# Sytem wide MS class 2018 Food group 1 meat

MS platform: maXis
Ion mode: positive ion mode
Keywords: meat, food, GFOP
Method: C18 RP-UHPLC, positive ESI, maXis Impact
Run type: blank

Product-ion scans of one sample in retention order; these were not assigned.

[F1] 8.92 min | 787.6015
weak: 124.9978, 185.0788, 578.5225, 604.5384, 606.5606, 783.5712, 785.5778. medium: 146.9819, 579.5262, 600.5053, 601.5067, 603.5360, 605.5510, 724.4990, 725.4999, 731.5031, 784.5760. very strong: 184.0731.

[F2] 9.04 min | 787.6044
weak: 86.0966, 352.2825, 578.5220, 579.5246, 600.4990, 603.5356, 604.5420, 606.5490, 724.5009, 731.4951, 783.5704, 785.5741, 787.6052. medium: 146.9823, 185.0760, 601.5106, 605.5501, 725.5056, 784.5783. very strong: 184.0733.

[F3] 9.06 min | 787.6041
weak: 578.5252, 600.5102, 601.5112, 603.5355, 606.5565, 725.4983, 731.5020, 785.5754, 787.6012. medium: 146.9818, 185.0772, 605.5521, 784.5782. very strong: 184.0735.

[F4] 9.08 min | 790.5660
weak: 109.1005, 124.9995, 186.0790, 604.5368, 607.5552, 731.4940, 732.5019, 733.5110, 786.6060, 788.6091. medium: 146.9808, 185.0754, 603.5384, 605.5504, 606.5582, 787.6040, 790.5621. very strong: 184.0733.

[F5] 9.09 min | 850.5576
weak: 578.5279. medium: 147.9840, 577.5165, 599.5072, 600.5181, 724.4935, 784.5781. strong: 146.9807, 723.4878, 783.5729. very strong: 782.5678.

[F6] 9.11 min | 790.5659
weak: 124.9996, 146.9809, 352.2840, 603.5348, 604.5364, 732.5030, 733.5064, 788.6025, 790.5698. medium: 185.0770, 605.5496, 606.5494, 731.5009, 787.6079. very strong: 184.0738.

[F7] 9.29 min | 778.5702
weak: 147.9851, 185.0761, 239.2348, 293.2834, 389.3026, 445.2657, 468.2748, 478.3201, 720.5010, 721.4846, 725.5023. medium: 86.0967, 164.9926, 184.0736, 467.2581, 578.5237, 600.5048, 719.4985, 724.4982, 778.5718. strong: 577.5190. very strong: 146.9814, 599.5011, 723.4931.

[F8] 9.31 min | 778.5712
weak: 95.0862, 147.9848, 265.2522, 441.2379, 467.2480, 478.3361, 526.3252, 601.5237, 720.5033, 721.4922. medium: 86.0977, 164.9932, 184.0726, 578.5245, 600.5067, 719.4922, 724.4985, 778.5800. strong: 577.5189. very strong: 146.9818, 599.5016, 723.4938.

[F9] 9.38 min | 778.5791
weak: 97.0997, 164.9927, 239.2365, 265.2548, 389.3118, 441.2337, 467.2492, 526.3213, 597.4866, 720.5117, 725.5001. medium: 86.0969, 184.0752, 578.5228, 600.5071, 719.4965, 724.5019. strong: 577.5189. very strong: 146.9816, 599.5004, 723.4929.

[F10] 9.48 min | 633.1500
very strong: 633.1500.

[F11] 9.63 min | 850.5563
medium: 577.5166, 578.5201, 600.5021, 724.4968, 725.5015, 780.5715, 784.5676. strong: 146.9811, 599.5017, 723.4950, 783.5725. very strong: 782.5654.

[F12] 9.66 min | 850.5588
weak: 578.5199. medium: 86.0965, 577.5225, 600.5107, 724.4949, 725.4860, 784.5845. strong: 146.9805, 599.5024, 723.4940, 783.5749. very strong: 782.5671.

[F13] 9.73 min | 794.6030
weak: 86.0974, 353.2874, 609.5236, 723.4921, 732.5192, 735.5279, 749.5071. medium: 146.9811, 185.0750, 605.5497, 607.5618, 733.5150, 734.5244, 782.5634, 792.5941, 794.6063. strong: 606.5566. very strong: 184.0730.

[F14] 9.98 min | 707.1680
weak: 200.9493. very strong: 707.1711.

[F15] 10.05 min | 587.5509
weak: 184.8898. very strong: 587.5489.

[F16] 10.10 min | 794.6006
medium: 185.0757, 226.9500, 267.2675, 339.2891, 587.5378, 588.5519, 605.5562, 607.5513, 609.5301, 734.5217, 735.5187, 794.5944. strong: 146.9811, 606.5541, 733.5128, 792.5841. very strong: 184.0737.

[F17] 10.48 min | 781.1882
weak: 86.0963, 124.9994, 185.0774, 200.9512, 216.9203, 226.9519, 719.4944, 720.5086, 725.4963, 778.5678, 779.5746. medium: 577.5181, 578.5229, 599.5018, 600.5053, 724.4983. strong: 146.9819, 723.4945. very strong: 184.0730, 781.1873.

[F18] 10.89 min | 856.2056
weak: 352.8957. medium: 216.9204, 226.9529, 853.5974. very strong: 856.2066.

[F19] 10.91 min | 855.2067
weak: 216.9268, 355.0693, 356.0776, 359.0359, 853.5924. medium: 226.9489. very strong: 855.2071.

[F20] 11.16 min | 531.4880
medium: 90.9770, 135.0058, 200.9513, 226.9507. strong: 158.9651. very strong: 531.4861.

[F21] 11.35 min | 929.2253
weak: 158.9636, 352.9001, 355.0730, 372.1006, 488.8810. medium: 216.9238, 226.9494, 420.8885. very strong: 929.2272.

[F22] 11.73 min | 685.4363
weak: 685.2941. very strong: 685.4360.

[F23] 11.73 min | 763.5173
medium: 102.0749, 158.9660, 216.9230, 226.9530, 760.5779, 761.5939. strong: 184.0724. very strong: 101.0702.

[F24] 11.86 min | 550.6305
medium: 158.9639. very strong: 550.6294.

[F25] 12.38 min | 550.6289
weak: 158.9646, 226.9518. very strong: 550.6283.

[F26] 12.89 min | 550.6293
medium: 298.3468. very strong: 550.6285.

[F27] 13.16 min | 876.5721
weak: 446.9072, 676.8589, 718.8654. medium: 90.9753, 146.9816, 158.9628, 362.9261, 430.9163, 540.8917, 566.8931, 603.5287, 604.5414, 608.8792, 625.5192, 626.5172, 750.5120, 751.5275, 810.5862. strong: 200.9514, 226.9523, 336.9252, 404.9152, 472.9037, 749.5168, 809.5861. very strong: 808.5830.

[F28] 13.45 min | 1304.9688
weak: 713.9514. medium: 622.0319, 702.9553, 704.9641, 711.9512, 1304.9730. strong: 703.9574. very strong: 701.9623.

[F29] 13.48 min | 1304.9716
weak: 681.9484. medium: 622.0292, 702.9597, 704.9653, 711.9507, 713.9592, 1304.9683. strong: 703.9604. very strong: 701.9637.

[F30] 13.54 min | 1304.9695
medium: 622.0311, 702.9692, 704.9563, 711.9578, 1304.9823. strong: 703.9542. very strong: 701.9619.

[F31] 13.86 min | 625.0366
weak: 393.9697, 455.9862, 475.9933, 477.9891, 558.0164. medium: 540.0065, 623.0324. very strong: 622.0290.

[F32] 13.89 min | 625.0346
weak: 393.9704, 415.9729, 455.9878, 475.9939, 477.9888, 558.0164. medium: 540.0064, 623.0322. very strong: 622.0291.

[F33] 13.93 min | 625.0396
weak: 393.9700, 455.9873, 475.9927, 477.9892, 558.0164. medium: 540.0062, 623.0322. very strong: 622.0291.

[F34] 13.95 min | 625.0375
weak: 393.9701, 455.9862, 475.9930, 477.9895, 558.0174. medium: 540.0062, 623.0320. very strong: 622.0291.
